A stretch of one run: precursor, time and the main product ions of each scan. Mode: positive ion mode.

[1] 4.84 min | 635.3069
| Product m/z | height |
| ---: | ---: |
| 343.165 | 1.00 |
| 344.168 | 0.24 |
| 635.306 | 0.18 |
| 633.337 | 0.09 |
| 345.172 | 0.06 |
| 510.221 | 0.05 |
| 511.231 | 0.05 |
| 467.240 | 0.04 |
| 466.230 | 0.04 |
| 180.101 | 0.04 |

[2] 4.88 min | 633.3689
| Product m/z | height |
| ---: | ---: |
| 343.165 | 1.00 |
| 344.170 | 0.18 |
| 180.102 | 0.17 |
| 133.086 | 0.15 |
| 177.110 | 0.07 |
| 467.239 | 0.07 |
| 510.222 | 0.06 |
| 511.229 | 0.05 |
| 466.233 | 0.05 |
| 166.085 | 0.05 |
| 199.096 | 0.04 |
| 630.831 | 0.04 |
| 137.059 | 0.03 |
| 239.148 | 0.03 |

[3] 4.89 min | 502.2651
| Product m/z | height |
| ---: | ---: |
| 210.087 | 1.00 |
| 164.082 | 0.18 |
| 211.090 | 0.13 |
| 180.102 | 0.10 |
| 502.267 | 0.06 |
| 168.102 | 0.04 |
| 293.189 | 0.03 |
| 165.085 | 0.03 |
| 116.071 | 0.02 |

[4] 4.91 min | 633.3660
| Product m/z | height |
| ---: | ---: |
| 344.172 | 1.00 |
| 343.163 | 0.93 |
| 469.256 | 0.26 |
| 512.237 | 0.18 |
| 180.100 | 0.14 |
| 133.084 | 0.14 |
| 468.243 | 0.06 |
| 166.085 | 0.04 |
| 511.234 | 0.04 |
| 345.168 | 0.04 |
| 111.044 | 0.03 |
| 177.111 | 0.03 |
| 155.069 | 0.03 |
| 287.145 | 0.03 |

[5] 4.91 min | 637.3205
| Product m/z | height |
| ---: | ---: |
| 344.172 | 1.00 |
| 637.323 | 0.44 |
| 343.165 | 0.38 |
| 345.175 | 0.19 |
| 469.256 | 0.18 |
| 512.237 | 0.12 |
| 470.260 | 0.07 |
| 513.240 | 0.04 |
| 468.247 | 0.03 |
| 346.178 | 0.03 |
| 180.101 | 0.02 |

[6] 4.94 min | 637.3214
| Product m/z | height |
| ---: | ---: |
| 344.172 | 1.00 |
| 343.164 | 0.41 |
| 637.321 | 0.38 |
| 345.174 | 0.23 |
| 469.254 | 0.18 |
| 512.236 | 0.13 |
| 470.258 | 0.05 |
| 513.239 | 0.04 |
| 346.177 | 0.03 |
| 271.143 | 0.02 |

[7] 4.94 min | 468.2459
| Product m/z | height |
| ---: | ---: |
| 344.171 | 1.00 |
| 345.173 | 0.22 |
| 343.162 | 0.18 |
| 156.075 | 0.15 |
| 468.245 | 0.10 |
| 110.070 | 0.08 |
| 180.100 | 0.06 |
| 271.142 | 0.06 |
| 285.156 | 0.06 |
| 346.175 | 0.04 |
| 329.146 | 0.03 |
| 269.125 | 0.02 |

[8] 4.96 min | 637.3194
| Product m/z | height |
| ---: | ---: |
| 344.171 | 1.00 |
| 343.163 | 0.38 |
| 637.319 | 0.23 |
| 345.174 | 0.19 |
| 469.254 | 0.14 |
| 512.235 | 0.10 |
| 470.257 | 0.05 |
| 513.237 | 0.03 |
| 346.175 | 0.03 |

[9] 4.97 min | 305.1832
| Product m/z | height |
| ---: | ---: |
| 180.100 | 1.00 |
| 120.079 | 0.16 |
| 181.104 | 0.15 |
| 124.075 | 0.10 |
| 138.090 | 0.09 |
| 162.091 | 0.08 |
| 108.079 | 0.07 |
| 245.162 | 0.07 |
| 166.084 | 0.06 |
| 121.088 | 0.05 |
| 150.091 | 0.05 |
| 245.140 | 0.04 |
| 95.083 | 0.04 |
| 229.132 | 0.04 |

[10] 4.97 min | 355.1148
| Product m/z | height |
| ---: | ---: |
| 164.069 | 1.00 |
| 136.073 | 0.41 |
| 182.079 | 0.28 |
| 124.072 | 0.18 |
| 193.122 | 0.14 |
| 109.099 | 0.14 |
| 180.101 | 0.13 |
| 134.093 | 0.12 |
| 353.247 | 0.12 |
| 134.057 | 0.12 |
| 137.077 | 0.12 |
| 120.082 | 0.11 |
| 140.109 | 0.11 |
| 156.077 | 0.11 |

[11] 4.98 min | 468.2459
| Product m/z | height |
| ---: | ---: |
| 344.170 | 1.00 |
| 343.161 | 0.26 |
| 345.171 | 0.22 |
| 180.100 | 0.19 |
| 342.153 | 0.16 |
| 468.245 | 0.13 |
| 193.095 | 0.11 |
| 205.096 | 0.10 |
| 156.075 | 0.09 |
| 166.085 | 0.08 |
| 207.111 | 0.08 |
| 285.158 | 0.07 |
| 297.158 | 0.07 |
| 168.099 | 0.06 |

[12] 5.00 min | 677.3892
| Product m/z | height |
| ---: | ---: |
| 133.085 | 1.00 |
| 177.110 | 0.98 |
| 180.099 | 0.90 |
| 375.187 | 0.59 |
| 155.069 | 0.42 |
| 137.058 | 0.35 |
| 674.855 | 0.34 |
| 431.180 | 0.32 |
| 386.186 | 0.29 |
| 341.144 | 0.29 |
| 301.150 | 0.28 |
| 675.354 | 0.27 |
| 129.103 | 0.27 |
| 136.074 | 0.27 |

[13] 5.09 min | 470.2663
| Product m/z | height |
| ---: | ---: |
| 345.182 | 1.00 |
| 470.266 | 0.45 |
| 346.185 | 0.18 |
| 166.086 | 0.09 |
| 180.102 | 0.06 |
| 344.173 | 0.06 |
| 285.160 | 0.05 |
| 126.091 | 0.04 |
| 272.152 | 0.04 |
| 347.186 | 0.03 |
| 194.081 | 0.02 |
| 303.170 | 0.02 |

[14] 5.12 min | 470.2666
| Product m/z | height |
| ---: | ---: |
| 345.182 | 1.00 |
| 470.266 | 0.44 |
| 346.185 | 0.20 |
| 166.087 | 0.11 |
| 180.101 | 0.06 |
| 285.159 | 0.06 |
| 344.174 | 0.06 |
| 126.092 | 0.04 |
| 347.186 | 0.04 |
| 272.151 | 0.03 |
| 303.172 | 0.02 |
| 178.087 | 0.02 |

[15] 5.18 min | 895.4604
| Product m/z | height |
| ---: | ---: |
| 187.107 | 1.00 |
| 244.092 | 0.29 |
| 209.090 | 0.15 |
| 357.173 | 0.13 |
| 316.146 | 0.13 |
| 298.137 | 0.12 |
| 494.215 | 0.11 |
| 180.101 | 0.11 |
| 624.333 | 0.10 |
| 303.167 | 0.10 |
| 428.211 | 0.09 |
| 216.095 | 0.09 |
| 511.252 | 0.08 |
| 188.110 | 0.08 |

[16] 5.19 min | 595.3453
| Product m/z | height |
| ---: | ---: |
| 303.168 | 1.00 |
| 180.101 | 0.61 |
| 470.262 | 0.34 |
| 595.343 | 0.31 |
| 187.106 | 0.25 |
| 301.154 | 0.25 |
| 304.172 | 0.21 |
| 168.101 | 0.18 |
| 345.179 | 0.18 |
| 166.084 | 0.17 |
| 458.264 | 0.15 |
| 136.073 | 0.15 |
| 344.174 | 0.13 |
| 593.330 | 0.13 |

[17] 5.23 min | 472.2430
| Product m/z | height |
| ---: | ---: |
| 180.102 | 1.00 |
| 303.170 | 0.21 |
| 347.159 | 0.21 |
| 181.105 | 0.11 |
| 168.065 | 0.06 |
| 304.172 | 0.05 |
| 348.161 | 0.04 |
| 124.075 | 0.04 |
| 469.252 | 0.03 |
| 168.102 | 0.02 |
| 344.168 | 0.02 |
| 138.091 | 0.02 |

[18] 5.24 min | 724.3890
| Product m/z | height |
| ---: | ---: |
| 724.390 | 1.00 |
| 599.306 | 0.74 |
| 474.222 | 0.32 |
| 600.310 | 0.28 |
| 180.100 | 0.11 |
| 722.376 | 0.11 |
| 473.215 | 0.09 |
| 303.168 | 0.06 |
| 601.314 | 0.06 |
| 475.225 | 0.05 |
| 307.126 | 0.05 |
| 420.225 | 0.04 |
| 126.092 | 0.04 |
| 598.302 | 0.04 |

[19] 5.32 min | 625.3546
| Product m/z | height |
| ---: | ---: |
| 468.248 | 1.00 |
| 593.333 | 0.66 |
| 622.028 | 0.48 |
| 344.172 | 0.43 |
| 469.251 | 0.32 |
| 594.335 | 0.26 |
| 343.164 | 0.23 |
| 180.101 | 0.17 |
| 623.031 | 0.17 |
| 466.232 | 0.16 |
| 301.155 | 0.15 |
| 467.238 | 0.12 |
| 345.175 | 0.10 |
| 329.147 | 0.08 |

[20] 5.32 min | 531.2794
| Product m/z | height |
| ---: | ---: |
| 239.102 | 1.00 |
| 180.100 | 0.18 |
| 240.104 | 0.12 |
| 388.186 | 0.08 |
| 224.079 | 0.08 |
| 175.123 | 0.04 |
| 148.111 | 0.04 |
| 241.107 | 0.03 |
| 168.102 | 0.03 |
| 206.067 | 0.03 |
| 389.188 | 0.03 |
| 166.086 | 0.03 |
| 291.167 | 0.03 |
| 158.097 | 0.02 |

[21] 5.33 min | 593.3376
| Product m/z | height |
| ---: | ---: |
| 344.176 | 1.00 |
| 343.167 | 0.93 |
| 345.177 | 0.51 |
| 593.335 | 0.51 |
| 468.250 | 0.47 |
| 469.256 | 0.41 |
| 470.260 | 0.10 |
| 346.179 | 0.06 |
| 285.160 | 0.05 |
| 271.144 | 0.04 |
| 344.781 | 0.03 |
| 325.155 | 0.03 |
| 591.318 | 0.03 |

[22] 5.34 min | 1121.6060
| Product m/z | height |
| ---: | ---: |
| 593.333 | 1.00 |
| 594.336 | 0.38 |
| 595.344 | 0.17 |
| 591.317 | 0.07 |
| 469.253 | 0.05 |
| 596.347 | 0.05 |
| 344.168 | 0.05 |
| 592.315 | 0.03 |
| 468.252 | 0.03 |
| 180.101 | 0.02 |
| 343.165 | 0.02 |

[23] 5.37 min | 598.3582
| Product m/z | height |
| ---: | ---: |
| 470.269 | 1.00 |
| 471.271 | 0.89 |
| 345.183 | 0.79 |
| 595.352 | 0.66 |
| 596.355 | 0.66 |
| 346.185 | 0.50 |
| 472.272 | 0.20 |
| 166.087 | 0.12 |
| 347.186 | 0.07 |
| 180.102 | 0.07 |
| 344.172 | 0.06 |
| 126.091 | 0.05 |
| 303.170 | 0.04 |
| 598.358 | 0.04 |

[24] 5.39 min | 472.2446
| Product m/z | height |
| ---: | ---: |
| 180.102 | 1.00 |
| 347.161 | 0.17 |
| 181.105 | 0.11 |
| 303.170 | 0.10 |
| 168.065 | 0.05 |
| 124.076 | 0.04 |
| 138.093 | 0.03 |
| 168.102 | 0.03 |
| 304.175 | 0.03 |
| 305.185 | 0.02 |
| 166.085 | 0.02 |

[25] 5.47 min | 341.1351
| Product m/z | height |
| ---: | ---: |
| 180.101 | 1.00 |
| 294.149 | 0.53 |
| 128.062 | 0.35 |
| 164.070 | 0.33 |
| 117.068 | 0.31 |
| 130.067 | 0.29 |
| 204.115 | 0.29 |
| 166.081 | 0.29 |
| 182.120 | 0.29 |
| 279.081 | 0.29 |
| 210.092 | 0.28 |
| 126.056 | 0.28 |
| 175.113 | 0.27 |
| 126.090 | 0.23 |

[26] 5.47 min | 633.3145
| Product m/z | height |
| ---: | ---: |
| 341.135 | 1.00 |
| 327.168 | 0.71 |
| 297.145 | 0.38 |
| 323.125 | 0.29 |
| 339.120 | 0.27 |
| 267.135 | 0.26 |
| 180.103 | 0.23 |
| 328.171 | 0.17 |
| 342.138 | 0.17 |
| 490.221 | 0.16 |
| 279.134 | 0.12 |
| 466.235 | 0.09 |
| 340.121 | 0.07 |
| 166.085 | 0.07 |

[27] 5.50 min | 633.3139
| Product m/z | height |
| ---: | ---: |
| 339.120 | 1.00 |
| 327.168 | 0.74 |
| 341.135 | 0.65 |
| 180.102 | 0.39 |
| 340.121 | 0.21 |
| 328.171 | 0.21 |
| 267.135 | 0.21 |
| 323.123 | 0.20 |
| 297.144 | 0.20 |
| 202.085 | 0.18 |
| 591.320 | 0.16 |
| 466.238 | 0.14 |
| 491.221 | 0.12 |
| 467.245 | 0.12 |

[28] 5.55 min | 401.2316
| Product m/z | height |
| ---: | ---: |
| 259.120 | 1.00 |
| 258.114 | 0.78 |
| 180.102 | 0.69 |
| 168.103 | 0.44 |
| 166.085 | 0.41 |
| 126.092 | 0.29 |
| 260.125 | 0.27 |
| 386.209 | 0.25 |
| 387.217 | 0.22 |
| 278.138 | 0.20 |
| 219.114 | 0.16 |
| 124.078 | 0.16 |
| 108.079 | 0.15 |
| 374.211 | 0.15 |

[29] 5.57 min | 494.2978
| Product m/z | height |
| ---: | ---: |
| 414.341 | 1.00 |
| 396.330 | 0.57 |
| 415.343 | 0.33 |
| 397.333 | 0.14 |
| 494.297 | 0.13 |
| 180.104 | 0.10 |
| 168.103 | 0.06 |
| 470.269 | 0.05 |
| 166.088 | 0.04 |
| 416.345 | 0.04 |
| 126.091 | 0.04 |
| 276.123 | 0.03 |
| 345.184 | 0.03 |
| 138.092 | 0.03 |

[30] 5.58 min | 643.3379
| Product m/z | height |
| ---: | ---: |
| 180.103 | 1.00 |
| 469.255 | 0.55 |
| 594.339 | 0.34 |
| 347.162 | 0.32 |
| 303.172 | 0.32 |
| 518.252 | 0.25 |
| 291.172 | 0.24 |
| 500.246 | 0.23 |
| 344.175 | 0.23 |
| 181.106 | 0.23 |
| 468.253 | 0.23 |
| 343.166 | 0.22 |
| 345.178 | 0.22 |
| 595.344 | 0.22 |

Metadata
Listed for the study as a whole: Homo sapiens, Rattus norvegicus
Mass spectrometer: maXis
Preparation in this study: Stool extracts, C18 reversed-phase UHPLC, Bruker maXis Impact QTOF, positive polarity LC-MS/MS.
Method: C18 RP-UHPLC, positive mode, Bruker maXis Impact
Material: stool
Title: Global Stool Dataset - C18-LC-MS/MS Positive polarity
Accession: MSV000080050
